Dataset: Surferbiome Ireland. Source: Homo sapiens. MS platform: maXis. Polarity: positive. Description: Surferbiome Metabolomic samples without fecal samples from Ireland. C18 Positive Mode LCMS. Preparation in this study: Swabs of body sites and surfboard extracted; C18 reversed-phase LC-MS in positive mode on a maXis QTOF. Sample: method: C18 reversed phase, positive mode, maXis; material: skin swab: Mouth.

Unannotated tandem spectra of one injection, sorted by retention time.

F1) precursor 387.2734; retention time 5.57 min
peak 91.8779 40; peak 99.0473 34; peak 105.0754 39; peak 108.8851 38; peak 109.0293 69; peak 123.1163 38; peak 125.1356 36; peak 126.0981 33; peak 127.0373 63; peak 149.0618 65; peak 151.1479 49; peak 178.1312 36; peak 193.1683 35; peak 199.1230 34; peak 201.1486 74; peak 202.1488 35; peak 208.2114 53; peak 225.2203 43; peak 227.1317 66; peak 300.1627 35; peak 332.1140 36; peak 342.1619 34; peak 351.3267 40; peak 368.1751 35; peak 369.2622 100; peak 370.2591 73; peak 371.2463 90; peak 387.2719 67

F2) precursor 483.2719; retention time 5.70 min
peak 86.0945 3; peak 95.0836 3; peak 97.1023 3; peak 104.1066 12; peak 105.1066 5; peak 107.0846 4; peak 109.0985 3; peak 111.0802 3; peak 123.1174 4; peak 177.1271 4; peak 184.0733 47; peak 185.0766 4; peak 253.1382 7; peak 309.2396 3; peak 311.2573 100; peak 312.2596 18; peak 313.2688 3; peak 337.1058 4; peak 340.3165 3; peak 445.3262 3; peak 447.2432 3; peak 449.3230 3; peak 463.2661 3; peak 464.3179 5; peak 467.2918 5; peak 467.3300 4; peak 480.3381 6; peak 481.3228 3

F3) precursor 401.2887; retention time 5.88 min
peak 95.0856 100; peak 99.1124 47; peak 123.1200 41; peak 126.1090 47; peak 127.0349 41; peak 134.0914 46; peak 143.1024 43; peak 149.1333 46; peak 167.1082 43; peak 169.1548 43; peak 185.1199 49; peak 191.1388 41; peak 203.1456 43; peak 222.1388 50; peak 239.2282 79; peak 257.2517 46; peak 267.2303 46; peak 291.1986 43; peak 312.1859 48; peak 358.1549 44; peak 367.2253 77; peak 383.2854 59; peak 384.2397 46; peak 384.2864 55; peak 385.2614 58; peak 399.3030 49; peak 399.3599 43; peak 401.2853 79

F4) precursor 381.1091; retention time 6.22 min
peak 110.0309 25; peak 128.0452 19; peak 134.0938 17; peak 136.1063 19; peak 139.0768 18; peak 143.1049 17; peak 147.1181 17; peak 159.1170 20; peak 161.1293 17; peak 163.0730 20; peak 170.1232 21; peak 171.0957 20; peak 173.1363 17; peak 175.0166 18; peak 181.1624 17; peak 193.1239 25; peak 196.1303 19; peak 198.1563 21; peak 209.0845 19; peak 231.1148 20; peak 259.1909 19; peak 259.7416 22; peak 263.2260 18; peak 327.1872 18; peak 378.7075 25; peak 379.1989 20; peak 379.2516 21; peak 381.1118 100

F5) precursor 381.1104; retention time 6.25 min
peak 95.0837 32; peak 121.0995 33; peak 124.1172 32; peak 127.1092 28; peak 131.0819 28; peak 174.1320 33; peak 189.1094 33; peak 227.2107 41; peak 231.1861 32; peak 243.0371 33; peak 254.0139 40; peak 263.1639 29; peak 267.1499 31; peak 277.1845 36; peak 279.1306 27; peak 310.2336 33; peak 312.2887 30; peak 318.3777 53; peak 341.1445 31; peak 345.2654 33; peak 354.1982 31; peak 355.2277 28; peak 362.2834 29; peak 363.3030 85; peak 365.2621 30; peak 379.1456 28; peak 379.2401 59; peak 381.1075 100

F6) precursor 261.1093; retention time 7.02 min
peak 96.0885 7; peak 123.9290 6; peak 128.1513 9; peak 132.0784 1; peak 139.1475 7; peak 152.9743 7; peak 164.9649 6; peak 166.0748 7; peak 175.1382 11; peak 183.1003 2; peak 184.0996 7; peak 193.1602 8; peak 196.2390 5; peak 210.2392 2; peak 225.1211 6; peak 225.1659 5; peak 241.0672 7; peak 258.2611 3; peak 258.8844 4; peak 261.1098 100

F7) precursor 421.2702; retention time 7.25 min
peak 85.1024 8; peak 89.0608 7; peak 98.9823 20; peak 109.1001 14; peak 127.0127 7; peak 147.1087 7; peak 155.0096 27; peak 177.1112 17; peak 180.9906 22; peak 181.9882 8; peak 182.9549 7; peak 183.0414 100; peak 183.1781 8; peak 199.0027 7; peak 212.1253 8; peak 220.0467 7; peak 237.0897 8; peak 240.1449 8; peak 263.2024 7; peak 263.7491 8; peak 293.1158 18; peak 294.1116 8; peak 311.1175 15; peak 343.2181 8; peak 367.1877 9; peak 405.3512 30; peak 406.3601 9; peak 421.2700 8

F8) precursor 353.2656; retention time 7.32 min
peak 91.0545 13; peak 97.0610 12; peak 101.0633 12; peak 103.0574 10; peak 133.0988 12; peak 135.1154 10; peak 141.8330 14; peak 141.9964 12; peak 152.1022 10; peak 165.1661 11; peak 184.0750 22; peak 194.0807 10; peak 196.7789 10; peak 220.2113 13; peak 228.1278 13; peak 235.2013 12; peak 236.2441 12; peak 255.2311 11; peak 256.2738 10; peak 264.2715 17; peak 271.0098 11; peak 296.2969 51; peak 330.1925 12; peak 334.3033 12; peak 335.3016 14; peak 338.3064 14; peak 351.2159 15; peak 353.2662 100

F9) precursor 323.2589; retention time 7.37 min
peak 83.0828 48; peak 95.0896 50; peak 97.0993 49; peak 101.0557 42; peak 105.0715 46; peak 107.0676 49; peak 135.1212 46; peak 136.1206 42; peak 137.1360 42; peak 145.0978 43; peak 151.1091 42; peak 152.1151 46; peak 156.0904 43; peak 158.9896 46; peak 183.0627 44; peak 185.1531 40; peak 214.8587 43; peak 221.1496 59; peak 241.1938 52; peak 241.2494 47; peak 269.1357 42; peak 277.2162 100; peak 289.3013 50; peak 302.1883 62; peak 306.8086 54; peak 307.2474 43; peak 321.2433 95; peak 323.2550 63

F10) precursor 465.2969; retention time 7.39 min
peak 89.0588 5; peak 95.0843 6; peak 97.1000 4; peak 99.0453 4; peak 109.0998 6; peak 111.0789 4; peak 121.1015 5; peak 131.1705 4; peak 155.0062 3; peak 163.1442 3; peak 171.1353 7; peak 177.1110 6; peak 183.0420 15; peak 191.9711 4; peak 195.1792 4; peak 201.0492 7; peak 244.1288 5; peak 247.2417 4; peak 262.1695 4; peak 276.1525 3; peak 283.1740 5; peak 301.9942 4; peak 339.2896 100; peak 340.2943 21; peak 341.2934 4; peak 422.3491 4; peak 446.3755 3; peak 447.2901 7

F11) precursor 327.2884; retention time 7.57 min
peak 95.0855 14; peak 97.0998 15; peak 99.0454 19; peak 109.1039 30; peak 123.1159 15; peak 127.1093 13; peak 133.1037 15; peak 135.1134 13; peak 137.1288 15; peak 157.1175 15; peak 161.1320 13; peak 166.1336 14; peak 175.1038 14; peak 223.1359 16; peak 257.2874 14; peak 266.2278 15; peak 266.2505 18; peak 275.2713 15; peak 279.2310 37; peak 280.2406 31; peak 283.7088 14; peak 286.3062 17; peak 308.2739 16; peak 310.3138 14; peak 311.3014 32; peak 325.2012 30; peak 325.2776 14; peak 327.2893 100

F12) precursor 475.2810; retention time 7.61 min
peak 89.0577 11; peak 123.1249 13; peak 148.9964 43; peak 169.1192 11; peak 179.1491 12; peak 183.2107 10; peak 210.1125 10; peak 227.1749 11; peak 232.1272 12; peak 235.1352 10; peak 237.2278 11; peak 279.2038 13; peak 299.2169 11; peak 313.1853 10; peak 327.2885 40; peak 336.2099 12; peak 365.2599 12; peak 367.3352 11; peak 437.3301 20; peak 439.3528 11; peak 441.3499 10; peak 464.3123 10; peak 468.8439 11; peak 472.3929 10; peak 473.2426 10; peak 473.2690 12; peak 473.3447 18; peak 475.2785 100

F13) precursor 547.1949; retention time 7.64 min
peak 121.0645 7; peak 160.0741 7; peak 175.1329 6; peak 182.9954 6; peak 183.1083 9; peak 195.1378 7; peak 204.0964 6; peak 207.1292 7; peak 215.1329 10; peak 233.0800 19; peak 234.0842 14; peak 275.1463 12; peak 313.2780 7; peak 335.2517 6; peak 337.1048 100; peak 338.1054 24; peak 352.7444 6; peak 364.2422 9; peak 365.2862 7; peak 369.3054 7; peak 377.7418 8; peak 443.1732 6; peak 509.3858 8; peak 513.3512 7; peak 513.3911 8; peak 529.2715 6; peak 533.4459 8; peak 545.3958 17

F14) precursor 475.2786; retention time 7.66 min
peak 90.0618 25; peak 93.0690 23; peak 148.9932 29; peak 149.0538 26; peak 199.0898 23; peak 261.1090 34; peak 265.1461 31; peak 267.1603 48; peak 272.2755 23; peak 274.0957 24; peak 308.1158 28; peak 317.2759 25; peak 327.2916 38; peak 338.1117 25; peak 359.2181 28; peak 359.2708 24; peak 372.1917 23; peak 373.7234 30; peak 401.1790 22; peak 428.3808 23; peak 457.3362 25; peak 459.3534 31; peak 460.3561 33; peak 464.8240 25; peak 473.3120 43; peak 473.3280 52; peak 473.3806 29; peak 475.2855 100

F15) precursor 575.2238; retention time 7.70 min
peak 93.0688 14; peak 101.0595 26; peak 110.0644 14; peak 174.1030 14; peak 191.1485 15; peak 195.1098 14; peak 204.1502 14; peak 207.1233 13; peak 256.9877 14; peak 261.1084 38; peak 261.1425 32; peak 262.1088 22; peak 263.0006 23; peak 275.2383 16; peak 280.1607 14; peak 301.1692 18; peak 306.2442 14; peak 321.7415 14; peak 333.2816 15; peak 337.1039 100; peak 338.1048 14; peak 339.1754 13; peak 365.1351 79; peak 366.1387 39; peak 393.1325 13; peak 449.2023 13; peak 535.3409 19; peak 573.4446 21

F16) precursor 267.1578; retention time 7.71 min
peak 98.0941 12; peak 99.0790 16; peak 112.8492 16; peak 119.0822 4; peak 132.0874 18; peak 143.1074 12; peak 147.1159 16; peak 149.0932 20; peak 149.1336 15; peak 152.1491 8; peak 180.0919 11; peak 185.1554 16; peak 201.9973 12; peak 204.1530 11; peak 207.0918 12; peak 233.0787 14; peak 250.1521 12; peak 250.2041 7; peak 251.1987 12; peak 252.0216 6; peak 267.1602 100

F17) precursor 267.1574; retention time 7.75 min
peak 117.9592 11; peak 139.0748 10; peak 139.1123 13; peak 146.0066 9; peak 169.1010 8; peak 173.0948 7; peak 183.1460 11; peak 191.1020 9; peak 206.1890 8; peak 207.1235 8; peak 207.1435 8; peak 212.1631 15; peak 221.1865 11; peak 233.1458 11; peak 248.1522 5; peak 248.2368 12; peak 249.1523 10; peak 251.1832 8; peak 251.2305 6; peak 264.0787 6; peak 264.7381 4; peak 265.1490 8; peak 267.1571 100

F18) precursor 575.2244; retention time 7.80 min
peak 83.0863 10; peak 101.0995 10; peak 111.0760 9; peak 119.0952 9; peak 129.0573 9; peak 170.9853 9; peak 171.1205 12; peak 177.1142 16; peak 187.0890 9; peak 191.1072 9; peak 233.0797 17; peak 234.0782 8; peak 245.1342 13; peak 261.1115 42; peak 299.1476 9; peak 313.2740 14; peak 331.2090 10; peak 337.1060 100; peak 338.1040 14; peak 365.1391 86; peak 366.1370 18; peak 521.2709 9; peak 539.3947 14; peak 555.3964 9; peak 556.4236 9; peak 564.3943 10; peak 569.3069 9; peak 573.3669 24

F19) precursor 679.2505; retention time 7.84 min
peak 109.1092 3; peak 115.0816 3; peak 117.0940 5; peak 141.0862 4; peak 149.0573 5; peak 192.1061 4; peak 229.1455 3; peak 231.8634 4; peak 251.1812 4; peak 314.1705 3; peak 317.8809 3; peak 327.1696 3; peak 337.1035 60; peak 338.1079 11; peak 342.9198 3; peak 365.1356 100; peak 365.1897 4; peak 365.3390 3; peak 366.1396 24; peak 367.1332 3; peak 389.2546 3; peak 400.7045 3; peak 445.2278 3; peak 536.4568 3; peak 676.4716 3; peak 676.4843 5; peak 677.4261 9; peak 677.4788 6

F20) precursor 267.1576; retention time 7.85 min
peak 95.0816 8; peak 135.0764 7; peak 146.1026 8; peak 163.1061 12; peak 183.1054 16; peak 189.1256 13; peak 221.1301 6; peak 226.2137 13; peak 231.1345 9; peak 232.1358 7; peak 248.2501 11; peak 248.8162 11; peak 249.1442 9; peak 250.1506 8; peak 251.1802 14; peak 265.2558 12; peak 265.3333 8; peak 267.1580 100

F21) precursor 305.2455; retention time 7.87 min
peak 103.0415 100; peak 117.0905 88; peak 179.1806 66; peak 209.1162 72; peak 221.1507 61; peak 227.1024 43; peak 231.0769 40; peak 245.1392 90; peak 253.1683 61; peak 261.1790 22; peak 266.9935 81; peak 269.1351 88; peak 281.0563 43; peak 287.1542 49; peak 289.1721 27; peak 289.2837 63; peak 302.3154 48

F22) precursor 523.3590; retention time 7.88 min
peak 109.1030 5; peak 117.0863 5; peak 133.0964 8; peak 134.0986 5; peak 149.1384 5; peak 177.1112 6; peak 180.1265 4; peak 195.1448 6; peak 211.0989 13; peak 225.2521 5; peak 235.0738 4; peak 246.1457 4; peak 254.1404 5; peak 267.1190 5; peak 309.2777 9; peak 313.2757 6; peak 315.2743 4; peak 333.1945 5; peak 335.7574 4; peak 337.1068 4; peak 362.9379 5; peak 365.1337 5; peak 382.8584 4; peak 424.3041 4; peak 475.9718 4; peak 509.4065 6; peak 521.3430 34; peak 523.3607 100

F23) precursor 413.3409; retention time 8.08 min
peak 95.0883 32; peak 114.0392 28; peak 120.0822 26; peak 149.1288 26; peak 151.0747 35; peak 151.1065 30; peak 161.1386 37; peak 163.1058 31; peak 163.1469 33; peak 171.1492 27; peak 175.1460 40; peak 179.1382 34; peak 201.1564 40; peak 217.2017 28; peak 220.1795 30; peak 275.2791 41; peak 280.1343 27; peak 315.3028 26; peak 353.3307 27; peak 369.2671 65; peak 385.3437 30; peak 386.2813 29; peak 395.3668 47; peak 396.3667 29; peak 397.3653 34; peak 411.1496 32; peak 411.3552 27; peak 413.3359 100

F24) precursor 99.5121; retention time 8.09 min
peak 88.0068 100; peak 97.0123 64; peak 99.5108 77

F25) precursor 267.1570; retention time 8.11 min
peak 84.9851 1; peak 95.0836 10; peak 122.1034 8; peak 130.1028 12; peak 147.0797 12; peak 167.1035 9; peak 171.1153 13; peak 182.8769 11; peak 187.0755 10; peak 199.1680 7; peak 209.1163 11; peak 226.0406 9; peak 249.1394 13; peak 249.1613 8; peak 250.1853 10; peak 251.1137 8; peak 261.9701 7; peak 265.1455 13; peak 267.1579 100

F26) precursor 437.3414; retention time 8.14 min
peak 82.9469 7; peak 85.1025 6; peak 95.0876 8; peak 133.8664 7; peak 135.0812 7; peak 148.0869 8; peak 149.0558 6; peak 151.1090 9; peak 152.1199 6; peak 155.0119 8; peak 159.1174 6; peak 183.0444 14; peak 184.0430 9; peak 198.1372 6; peak 201.1224 7; peak 215.1481 7; peak 227.1478 7; peak 239.1437 6; peak 240.1483 7; peak 243.2201 7; peak 253.1941 7; peak 254.2580 6; peak 299.2787 6; peak 313.2723 17; peak 419.3567 14; peak 421.3506 16; peak 423.2489 14; peak 437.3434 100

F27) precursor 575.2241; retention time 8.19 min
peak 105.0366 10; peak 139.0745 14; peak 142.1245 9; peak 157.1235 10; peak 165.8363 9; peak 165.8849 9; peak 181.1978 10; peak 261.1106 43; peak 262.1136 12; peak 288.8611 10; peak 289.2058 9; peak 299.1233 10; peak 331.1689 9; peak 332.2260 11; peak 337.1056 100; peak 337.1470 15; peak 338.1051 16; peak 339.1081 14; peak 365.1361 72; peak 366.1373 12; peak 393.3056 8; peak 409.7715 11; peak 505.7260 11; peak 517.1171 13; peak 521.2932 8; peak 557.5015 9; peak 572.4058 9; peak 573.4153 13

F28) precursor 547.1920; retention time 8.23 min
peak 100.1147 5; peak 111.1139 5; peak 116.9381 4; peak 127.0734 5; peak 143.0292 5; peak 145.8554 4; peak 158.0784 6; peak 228.1616 4; peak 231.1348 5; peak 233.0784 14; peak 233.1073 5; peak 253.2447 5; peak 268.2656 5; peak 287.1480 5; peak 337.1060 100; peak 337.1445 10; peak 338.1049 17; peak 339.0990 6; peak 359.3346 5; peak 365.1306 5; peak 387.2236 5; peak 446.2544 5; peak 479.0739 5; peak 509.3759 6; peak 527.4349 5; peak 544.4104 5; peak 545.3719 7; peak 545.4088 10

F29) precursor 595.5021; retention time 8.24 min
peak 81.0336 27; peak 81.0676 32; peak 99.0435 30; peak 112.0799 30; peak 115.0874 52; peak 133.0947 29; peak 139.1053 28; peak 144.0795 27; peak 145.1241 27; peak 159.0797 33; peak 185.0745 26; peak 209.1876 50; peak 241.0795 34; peak 251.1236 48; peak 251.9494 32; peak 269.1714 31; peak 278.2512 27; peak 283.1514 50; peak 337.1026 53; peak 340.9023 29; peak 358.2652 27; peak 359.3007 26; peak 388.0338 28; peak 408.3975 27; peak 571.3348 27; peak 578.4935 26; peak 592.3259 32; peak 595.5068 100

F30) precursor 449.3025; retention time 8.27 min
peak 95.0829 16; peak 107.0858 17; peak 123.1202 14; peak 127.0149 14; peak 132.1216 15; peak 155.0156 41; peak 166.0950 16; peak 183.0401 100; peak 185.0466 14; peak 199.0585 15; peak 201.0513 15; peak 210.0515 18; peak 235.1987 18; peak 237.1293 16; peak 239.1539 24; peak 243.1576 23; peak 305.2887 17; peak 324.2958 14; peak 325.1161 15; peak 338.1217 15; peak 383.1111 14; peak 391.3293 14; peak 403.3668 15; peak 414.3597 14; peak 429.3360 19; peak 433.3475 22; peak 447.2793 21; peak 449.3023 22
